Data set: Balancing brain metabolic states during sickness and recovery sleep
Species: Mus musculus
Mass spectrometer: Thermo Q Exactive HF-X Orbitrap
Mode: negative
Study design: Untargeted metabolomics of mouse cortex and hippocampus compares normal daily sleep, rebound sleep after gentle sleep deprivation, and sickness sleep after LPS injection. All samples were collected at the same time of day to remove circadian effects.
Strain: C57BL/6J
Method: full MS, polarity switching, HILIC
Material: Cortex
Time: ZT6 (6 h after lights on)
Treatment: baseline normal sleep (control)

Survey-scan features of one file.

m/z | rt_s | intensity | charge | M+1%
91.030 | 40 | 8.5e5 | - | -
132.057 | 40 | 7.7e5 | - | -
163.062 | 40 | 5.4e5 | - | -
145.052 | 40 | 4.7e5 | - | -
82.041 | 40 | 4.7e5 | - | -
120.057 | 40 | 4.7e5 | - | -
148.051 | 40 | 4.6e5 | - | -
136.051 | 40 | 4.3e5 | - | -
133.052 | 40 | 3.7e5 | - | -
130.041 | 40 | 3.6e5 | - | -
110.036 | 40 | 3.4e5 | - | -
96.969 | 41 | 1.7e6 | - | -
93.034 | 43 | 3.6e6 | - | -
85.029 | 43 | 7.6e5 | - | -
174.041 | 46 | 2.0e6 | - | -
112.051 | 46 | 7.4e5 | - | -
101.061 | 48 | 4.4e6 | - | -
219.175 | 48 | 3.3e6 | - | -
166.993 | 48 | 1.1e6 | - | -
123.021 | 49 | 4.7e5 | - | -
121.029 | 51 | 4.1e6 | - | -
128.035 | 53 | 3.7e6 | - | -
138.019 | 54 | 3.5e6 | - | -
174.041 | 54 | 1.9e6 | - | -
85.029 | 54 | 7.8e5 | 1 | 6
73.029 | 56 | 2.1e6 | - | -
135.945 | 57 | 8.1e5 | - | -
96.970 | 58 | 1.7e6 | - | -
84.009 | 58 | 1.3e6 | - | -
106.041 | 59 | 3.3e6 | - | -
107.036 | 59 | 4.5e5 | - | -
76.970 | 61 | 3.9e5 | - | -
101.061 | 65 | 4.2e6 | - | -
84.009 | 65 | 1.2e6 | - | -
157.123 | 67 | 4.4e6 | - | -
255.233 | 67 | 3.3e6 | - | -
112.051 | 67 | 6.7e5 | - | -
107.036 | 69 | 9.6e5 | - | -
91.030 | 69 | 5.2e5 | - | -
132.057 | 69 | 4.6e5 | - | -
134.036 | 69 | 4.2e5 | - | -
136.051 | 69 | 3.7e5 | - | -
163.062 | 69 | 3.7e5 | - | -
148.052 | 69 | 3.6e5 | - | -
121.052 | 69 | 3.6e5 | - | -
124.051 | 69 | 3.5e5 | - | -
122.036 | 69 | 3.5e5 | - | -
174.041 | 72 | 1.8e6 | - | -
101.061 | 73 | 4.4e6 | - | -
121.029 | 73 | 4.2e6 | - | -
93.034 | 73 | 3.8e6 | - | -
129.092 | 73 | 2.7e6 | - | -
84.009 | 73 | 1.2e6 | - | -
339.200 | 74 | 3.4e6 | 1 | 21
473.282 | 74 | 2.8e6 | 1 | 29
73.029 | 74 | 2.1e6 | - | -
421.226 | 74 | 1.8e6 | 1 | 24
865.503 | 74 | 1.0e6 | 1 | 55
769.503 | 74 | 4.5e5 | 1 | 45
333.256 | 75 | 4.7e6 | 1 | 18
506.989 | 75 | 3.6e6 | 1 | 11
442.993 | 75 | 3.0e6 | 1 | 10
293.179 | 75 | 1.3e6 | - | -
513.275 | 75 | 1.0e6 | 1 | 23
412.983 | 75 | 9.7e5 | - | -
832.514 | 75 | 5.9e5 | 1 | 56
878.499 | 75 | 5.3e5 | 1 | 59
810.530 | 75 | 4.9e5 | 1 | 42
297.153 | 76 | 4.4e6 | 1 | 19
416.761 | 76 | 1.8e6 | 2 | 55
885.551 | 76 | 1.6e6 | 1 | 52
303.221 | 76 | 1.3e6 | 1 | 28
331.264 | 76 | 1.2e6 | 1 | 19
786.530 | 76 | 1.1e6 | 1 | 51
883.535 | 76 | 9.2e5 | 1 | 48
303.218 | 76 | 6.8e5 | - | -
362.237 | 76 | 5.5e5 | - | -
307.264 | 76 | 5.1e5 | 1 | 34
467.314 | 76 | 5.0e5 | 1 | 28
309.174 | 76 | 5.0e5 | - | -
75.809 | 77 | 2.3e6 | - | -
305.248 | 77 | 2.1e6 | 1 | 27
241.144 | 77 | 1.3e6 | 1 | 11
555.273 | 77 | 1.1e6 | 1 | 31
857.519 | 77 | 8.1e5 | 1 | 38
788.546 | 77 | 7.7e5 | 1 | 39
309.280 | 77 | 7.0e5 | 1 | 14
329.248 | 77 | 5.4e5 | - | -
546.320 | 77 | 3.4e5 | - | -
279.233 | 78 | 3.4e6 | 1 | 17
219.175 | 78 | 3.4e6 | - | -
75.810 | 78 | 2.0e6 | - | -
509.288 | 78 | 1.4e6 | 1 | 37
447.134 | 78 | 6.9e5 | - | -
301.217 | 78 | 6.6e5 | - | -
267.233 | 78 | 5.6e5 | - | -
76.060 | 78 | 5.0e5 | - | -
76.061 | 78 | 4.2e5 | - | -
70.313 | 78 | 3.7e5 | - | -
531.273 | 78 | 3.7e5 | - | -
270.207 | 79 | 4.7e6 | 1 | 15
227.202 | 79 | 3.6e6 | 1 | 17
253.217 | 79 | 2.4e6 | 1 | 17
241.217 | 79 | 1.1e6 | 1 | 18
293.175 | 79 | 6.9e5 | - | -
269.139 | 79 | 5.4e5 | - | -
269.212 | 79 | 5.1e5 | - | -
101.061 | 81 | 4.2e6 | - | -
87.045 | 81 | 3.9e6 | - | -
199.170 | 81 | 3.8e6 | 1 | 14
790.540 | 81 | 2.8e6 | 1 | 54
746.514 | 81 | 2.5e6 | 1 | 56
171.139 | 81 | 1.8e6 | - | -
766.540 | 81 | 1.7e6 | 1 | 43
277.181 | 81 | 1.6e6 | 1 | 22
774.546 | 81 | 1.5e6 | 1 | 45
772.529 | 81 | 1.4e6 | 1 | 47
89.024 | 81 | 1.4e6 | - | -
788.525 | 81 | 1.0e6 | 1 | 52
748.530 | 81 | 9.8e5 | 1 | 61
742.540 | 81 | 7.8e5 | 1 | 44
722.513 | 81 | 6.9e5 | 1 | 41
248.080 | 81 | 6.7e5 | 2 | 30
750.546 | 81 | 6.2e5 | 1 | 71
738.508 | 81 | 6.2e5 | 1 | 38
271.228 | 81 | 4.8e5 | - | -
237.186 | 81 | 4.1e5 | - | -
93.034 | 82 | 4.1e6 | - | -
762.509 | 82 | 2.6e6 | 1 | 48
764.525 | 82 | 1.0e6 | 1 | 39
726.545 | 82 | 7.4e5 | 1 | 50
213.186 | 82 | 5.3e5 | - | -
309.170 | 82 | 3.8e5 | - | -
347.210 | 83 | 2.8e6 | 2 | 56
165.041 | 83 | 1.1e6 | - | -
700.529 | 83 | 4.0e5 | 1 | 49
303.187 | 83 | 4.0e5 | - | -
77.271 | 83 | 3.8e5 | - | -
239.060 | 84 | 8.6e5 | - | -
697.291 | 84 | 6.9e5 | 1 | 35
253.144 | 84 | 4.4e5 | - | -
70.817 | 85 | 3.3e6 | - | -
283.302 | 85 | 2.3e6 | 1 | 23
711.423 | 85 | 7.4e5 | 1 | 59
223.028 | 85 | 6.0e5 | - | -
138.020 | 86 | 3.6e6 | - | -
166.994 | 86 | 1.1e6 | - | -
568.268 | 86 | 8.3e5 | 1 | 33
282.270 | 86 | 6.3e5 | - | -
794.556 | 86 | 5.8e5 | - | -
213.150 | 86 | 5.7e5 | - | -
336.327 | 86 | 4.1e5 | - | -
273.134 | 86 | 4.0e5 | - | -
892.572 | 86 | 3.8e5 | - | -
893.574 | 86 | 3.8e5 | 1 | 87
297.280 | 86 | 3.4e5 | - | -
449.304 | 87 | 4.3e6 | 1 | 24
70.817 | 87 | 4.1e6 | - | -
401.291 | 87 | 2.4e6 | 1 | 22
269.249 | 87 | 1.8e6 | 1 | 25
866.556 | 87 | 1.6e6 | 1 | 66
71.068 | 87 | 7.8e5 | - | -
339.327 | 87 | 6.6e5 | - | -
221.082 | 87 | 6.1e5 | - | -
870.588 | 87 | 5.9e5 | 1 | 51
792.542 | 87 | 5.4e5 | - | -
281.881 | 87 | 4.8e5 | - | -
284.658 | 87 | 4.8e5 | - | -
673.482 | 87 | 4.3e5 | - | -
357.301 | 88 | 4.8e6 | 1 | 23
70.817 | 88 | 4.5e6 | - | -
297.243 | 88 | 2.4e6 | 1 | 21
311.295 | 88 | 2.1e6 | 1 | 24
842.556 | 88 | 1.9e6 | 1 | 51
71.068 | 88 | 8.9e5 | - | -
329.269 | 88 | 6.4e5 | 1 | 24
255.264 | 88 | 5.5e5 | - | -
155.108 | 88 | 5.4e5 | - | -
403.306 | 88 | 4.1e5 | - | -
395.244 | 88 | 3.6e5 | - | -
143.108 | 90 | 3.8e6 | - | -
133.066 | 90 | 2.8e6 | - | -
182.964 | 90 | 2.4e6 | - | -
145.050 | 90 | 9.9e5 | - | -
457.187 | 90 | 8.4e5 | 1 | 30
255.225 | 90 | 7.3e5 | - | -
285.126 | 90 | 7.2e5 | - | -
255.200 | 90 | 6.1e5 | - | -
255.267 | 90 | 6.0e5 | - | -
619.289 | 90 | 5.6e5 | 1 | 37
310.311 | 90 | 5.1e5 | - | -
371.280 | 90 | 4.5e5 | - | -
848.603 | 90 | 4.0e5 | 1 | 53
257.240 | 91 | 1.2e6 | - | -
70.571 | 91 | 1.2e6 | - | -
97.029 | 91 | 1.1e6 | - | -
70.572 | 91 | 1.0e6 | - | -
255.243 | 91 | 5.4e5 | - | -
283.236 | 91 | 5.3e5 | - | -
846.588 | 91 | 4.7e5 | - | -
818.556 | 91 | 4.6e5 | - | -
393.278 | 91 | 4.4e5 | - | -
373.259 | 91 | 3.7e5 | - | -
255.197 | 91 | 3.6e5 | - | -
283.225 | 92 | 2.8e6 | 1 | 18
205.160 | 92 | 1.3e6 | - | -
219.103 | 92 | 7.3e5 | - | -
326.270 | 92 | 7.1e5 | - | -
255.241 | 92 | 5.6e5 | - | -
284.228 | 92 | 5.4e5 | - | -
723.596 | 92 | 5.4e5 | - | -
268.264 | 92 | 4.2e5 | - | -
243.124 | 92 | 3.4e5 | - | -
186.113 | 93 | 4.4e5 | - | -
145.087 | 93 | 3.9e5 | - | -
296.259 | 94 | 3.9e6 | 1 | 19
242.176 | 94 | 3.1e6 | 1 | 18
129.092 | 94 | 2.7e6 | - | -
298.275 | 94 | 2.4e6 | 1 | 16
184.961 | 94 | 2.1e6 | - | -
73.029 | 94 | 2.0e6 | - | -
109.041 | 94 | 1.5e6 | - | -
280.265 | 94 | 1.3e6 | 1 | 26
314.270 | 94 | 9.3e5 | - | -
299.259 | 94 | 9.1e5 | 1 | 16
107.036 | 94 | 8.5e5 | - | -
132.057 | 94 | 7.8e5 | - | -
91.030 | 94 | 7.2e5 | - | -
699.498 | 94 | 5.6e5 | - | -
189.092 | 94 | 5.1e5 | - | -
111.045 | 94 | 4.8e5 | - | -
299.150 | 94 | 4.0e5 | - | -
125.097 | 94 | 3.6e5 | - | -
344.280 | 95 | 1.0e6 | 1 | 23
312.254 | 95 | 9.7e5 | 1 | 22
282.244 | 95 | 5.1e5 | - | -
112.985 | 96 | 3.1e6 | - | -
226.181 | 96 | 1.4e6 | 1 | 23
282.317 | 96 | 5.4e5 | - | -
282.289 | 96 | 5.3e5 | - | -
528.309 | 96 | 4.3e5 | - | -
185.028 | 97 | 6.3e5 | - | -
464.314 | 97 | 5.2e5 | 1 | 35
212.165 | 97 | 5.1e5 | - | -
141.092 | 97 | 3.8e5 | - | -
227.129 | 97 | 3.5e5 | - | -
182.964 | 98 | 4.4e6 | - | -
462.299 | 98 | 2.5e6 | 1 | 23
500.278 | 98 | 1.5e6 | 1 | 32
480.309 | 98 | 1.4e6 | 1 | 29
99.045 | 98 | 1.0e6 | - | -
155.071 | 98 | 1.0e6 | - | -
282.290 | 98 | 5.2e5 | - | -
317.160 | 98 | 4.3e5 | - | -
215.111 | 98 | 4.2e5 | - | -
225.113 | 98 | 4.1e5 | - | -
478.294 | 100 | 2.6e6 | 1 | 21
171.103 | 100 | 1.3e6 | - | -
241.108 | 100 | 8.9e5 | 1 | 15
228.160 | 100 | 5.0e5 | - | -
113.061 | 101 | 5.6e5 | - | -
436.283 | 102 | 6.9e5 | 1 | 23
82.041 | 102 | 4.6e5 | - | -
93.034 | 103 | 4.2e6 | - | -
357.203 | 103 | 1.4e6 | 1 | 16
300.181 | 103 | 1.0e6 | - | -
463.283 | 103 | 6.4e5 | - | -
271.119 | 103 | 5.7e5 | - | -
483.116 | 103 | 5.2e5 | - | -
199.097 | 103 | 4.1e5 | - | -
572.218 | 103 | 3.8e5 | - | -
203.092 | 103 | 3.4e5 | - | -
73.029 | 104 | 2.0e6 | - | -
584.357 | 104 | 1.8e6 | 1 | 29
452.278 | 104 | 1.5e6 | 1 | 23
437.267 | 104 | 1.2e6 | 1 | 26
461.267 | 104 | 8.5e5 | - | -
170.119 | 104 | 5.0e5 | - | -
604.326 | 104 | 4.6e5 | 1 | 44
283.276 | 104 | 4.5e5 | - | -
137.024 | 104 | 3.6e5 | - | -
628.326 | 104 | 3.6e5 | 1 | 41
174.041 | 105 | 1.9e6 | - | -
254.116 | 105 | 1.4e6 | - | -
157.087 | 105 | 9.3e5 | - | -
149.061 | 105 | 5.4e5 | - | -
202.108 | 105 | 4.8e5 | - | -
582.341 | 106 | 3.5e6 | 1 | 30
494.325 | 106 | 2.1e6 | 1 | 30
131.071 | 106 | 1.3e6 | - | -
464.278 | 106 | 1.2e6 | 1 | 28
520.341 | 106 | 6.3e5 | - | -
152.996 | 106 | 4.3e5 | - | -
433.236 | 106 | 3.6e5 | - | -
237.124 | 107 | 4.0e6 | 1 | 13
135.045 | 107 | 1.1e6 | - | -
245.103 | 107 | 9.5e5 | - | -
172.098 | 107 | 7.5e5 | - | -
185.082 | 107 | 6.9e5 | - | -
201.077 | 107 | 6.1e5 | - | -
127.040 | 107 | 5.8e5 | - | -
180.019 | 107 | 5.7e5 | - | -
236.106 | 107 | 5.7e5 | - | -
468.249 | 107 | 5.5e5 | - | -
214.145 | 107 | 5.2e5 | - | -
127.076 | 107 | 4.4e5 | - | -
255.087 | 107 | 4.2e5 | - | -
287.113 | 107 | 4.1e5 | - | -
227.092 | 107 | 3.8e5 | - | -
139.076 | 107 | 3.6e5 | - | -
259.118 | 107 | 3.5e5 | - | -
213.077 | 107 | 3.4e5 | - | -
225.186 | 107 | 3.4e5 | - | -
229.072 | 107 | 3.4e5 | - | -
85.029 | 108 | 3.8e6 | - | -
73.029 | 108 | 2.4e6 | - | -
173.045 | 108 | 1.9e6 | - | -
103.040 | 108 | 1.8e6 | - | -
469.100 | 108 | 1.4e6 | - | -
143.071 | 108 | 1.2e6 | - | -
231.087 | 108 | 1.1e6 | - | -
215.092 | 108 | 1.1e6 | - | -
159.066 | 108 | 1.0e6 | - | -
186.113 | 108 | 9.8e5 | - | -
201.113 | 108 | 9.8e5 | - | -
157.050 | 108 | 7.8e5 | - | -
143.035 | 108 | 7.0e5 | - | -
156.067 | 108 | 6.4e5 | - | -
97.066 | 108 | 6.3e5 | - | -
170.082 | 108 | 6.2e5 | - | -
172.134 | 108 | 5.9e5 | - | -
297.134 | 108 | 5.9e5 | - | -
185.045 | 108 | 5.1e5 | - | -
217.108 | 108 | 5.1e5 | - | -
130.051 | 108 | 4.8e5 | - | -
199.061 | 108 | 4.7e5 | - | -
159.102 | 108 | 4.2e5 | - | -
173.082 | 108 | 4.1e5 | - | -
187.061 | 108 | 4.1e5 | - | -
226.108 | 108 | 3.8e5 | - | -
243.087 | 108 | 3.7e5 | - | -
257.103 | 108 | 3.5e5 | - | -
229.108 | 108 | 3.5e5 | - | -
123.021 | 110 | 2.1e6 | - | -
123.056 | 110 | 1.3e6 | - | -
244.119 | 110 | 6.8e5 | - | -
133.992 | 110 | 4.5e5 | - | -
202.039 | 110 | 4.4e5 | - | -
137.035 | 110 | 4.4e5 | - | -
89.024 | 111 | 4.2e6 | - | -
107.036 | 111 | 1.8e6 | - | -
78.959 | 111 | 1.1e6 | - | -
121.052 | 111 | 8.2e5 | - | -
132.057 | 111 | 7.9e5 | - | -
187.097 | 111 | 7.4e5 | - | -
237.091 | 111 | 7.3e5 | - | -
163.062 | 111 | 5.6e5 | - | -
148.052 | 111 | 5.4e5 | - | -
136.051 | 111 | 5.4e5 | - | -
131.036 | 111 | 5.2e5 | - | -
134.036 | 111 | 4.4e5 | - | -
145.052 | 111 | 4.1e5 | - | -
133.052 | 111 | 4.0e5 | - | -
122.036 | 111 | 3.9e5 | - | -
146.046 | 111 | 3.5e5 | - | -
169.098 | 112 | 3.9e6 | 1 | 8
188.093 | 112 | 2.1e6 | 1 | 8
102.056 | 112 | 1.1e6 | - | -
116.928 | 112 | 7.1e5 | - | -
86.975 | 112 | 5.2e5 | - | -
123.021 | 113 | 3.9e6 | 1 | 3
96.970 | 113 | 2.1e6 | - | -
156.946 | 113 | 1.5e6 | - | -
171.066 | 113 | 7.1e5 | - | -
242.103 | 113 | 6.1e5 | - | -
234.923 | 113 | 5.7e5 | - | -
140.072 | 113 | 3.8e5 | - | -
170.997 | 114 | 1.2e6 | - | -
147.030 | 114 | 4.2e5 | - | -
189.077 | 114 | 3.4e5 | - | -
75.009 | 115 | 3.2e6 | - | -
139.016 | 115 | 3.7e5 | - | -
115.076 | 116 | 4.6e6 | - | -
121.029 | 119 | 3.9e6 | - | -
172.958 | 119 | 4.7e5 | - | -
93.034 | 120 | 4.0e6 | - | -
377.142 | 121 | 4.3e5 | - | -
77.013 | 122 | 3.9e6 | - | -
121.029 | 123 | 4.1e6 | - | -
73.029 | 123 | 2.0e6 | - | -
89.024 | 126 | 2.6e6 | - | -
138.019 | 128 | 3.2e6 | - | -
75.006 | 128 | 1.9e6 | - | -
166.993 | 128 | 1.3e6 | - | -
75.020 | 128 | 8.3e5 | - | -
220.147 | 130 | 5.5e5 | - | -
73.029 | 132 | 2.1e6 | - | -
105.936 | 132 | 7.7e5 | - | -
123.902 | 132 | 6.7e5 | - | -
93.034 | 133 | 4.0e6 | - | -
